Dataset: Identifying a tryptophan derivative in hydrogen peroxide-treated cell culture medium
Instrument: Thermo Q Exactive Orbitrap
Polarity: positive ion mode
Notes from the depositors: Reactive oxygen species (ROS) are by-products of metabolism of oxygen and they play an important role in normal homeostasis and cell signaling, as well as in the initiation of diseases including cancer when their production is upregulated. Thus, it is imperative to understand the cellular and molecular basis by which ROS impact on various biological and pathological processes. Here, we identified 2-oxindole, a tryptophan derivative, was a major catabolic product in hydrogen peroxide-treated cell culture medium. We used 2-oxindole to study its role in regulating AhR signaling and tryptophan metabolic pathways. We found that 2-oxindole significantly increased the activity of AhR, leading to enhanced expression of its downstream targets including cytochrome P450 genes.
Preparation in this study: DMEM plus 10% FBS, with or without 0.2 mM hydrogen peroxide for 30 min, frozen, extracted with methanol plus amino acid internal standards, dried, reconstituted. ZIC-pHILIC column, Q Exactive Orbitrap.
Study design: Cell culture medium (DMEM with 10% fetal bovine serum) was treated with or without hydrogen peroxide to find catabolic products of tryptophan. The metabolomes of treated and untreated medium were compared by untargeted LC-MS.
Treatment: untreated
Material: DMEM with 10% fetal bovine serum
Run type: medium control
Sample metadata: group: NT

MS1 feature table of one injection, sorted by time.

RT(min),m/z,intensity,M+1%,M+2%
25.66,560.725,6.1e4,-,-
25.66,236.863,5.6e4,-,-
25.66,178.830,5.6e4,-,-
25.66,738.655,5.2e4,-,-
25.66,280.827,5.0e4,-,-
25.66,452.698,4.7e4,-,-
25.66,660.681,4.4e4,36,71
25.66,372.776,4.2e4,-,-
25.66,198.898,4.0e4,-,-
25.66,380.783,3.9e4,-,-
25.66,514.699,3.8e4,-,-
25.66,240.873,3.8e4,-,-
25.66,174.886,3.8e4,-,-
25.68,234.865,1.6e5,-,-
25.70,94.879,7.3e4,-,-
25.70,176.746,7.1e4,-,-
25.70,94.980,5.7e4,-,-
25.70,177.003,5.6e4,-,-
25.72,94.913,2.8e5,-,-
25.72,176.832,2.5e5,-,-
25.72,178.829,5.7e4,-,-
25.75,96.910,4.1e4,-,-
25.77,176.916,1.5e5,-,-
25.77,152.920,1.3e5,-,-
25.79,94.914,1.9e5,-,-
25.79,252.048,7.9e4,-,-
25.81,94.947,2.0e5,-,-
25.81,176.833,1.7e5,-,-
25.81,160.939,4.9e4,-,-
25.83,137.980,9.9e4,14,17
25.85,94.947,1.5e5,-,-
25.92,153.957,7.3e4,-,-
25.92,112.931,7.2e4,-,-
26.03,203.223,2.5e5,-,-
26.13,218.891,6.4e4,16,27
26.15,234.869,7.2e4,-,-
26.15,82.014,3.4e4,-,-
26.17,266.865,5.9e4,-,-
26.22,184.920,6.9e4,-,-
26.22,178.903,6.1e4,-,-
26.22,212.040,4.6e4,-,-
26.22,250.891,4.6e4,-,-
26.27,202.918,7.5e4,-,-
26.27,209.068,5.1e4,-,-
26.29,218.895,6.5e4,-,-
26.38,212.038,6.0e4,-,-
26.47,175.119,6.8e4,-,-
26.50,212.150,5.7e4,-,-
26.54,234.917,3.8e4,-,-
26.57,168.946,5.9e4,-,-
26.61,164.920,4.0e4,-,-
27.68,212.038,6.1e4,-,-
27.91,212.039,6.8e4,-,-
28.28,212.151,6.7e4,-,-
28.69,212.150,7.2e4,-,-
28.79,212.038,6.9e4,-,-
28.79,123.015,3.4e4,-,-
28.97,212.151,7.9e4,-,-
28.97,123.065,3.4e4,-,-
29.11,212.149,7.3e4,-,-
29.20,212.038,7.6e4,-,-
29.75,82.014,9.9e4,-,-
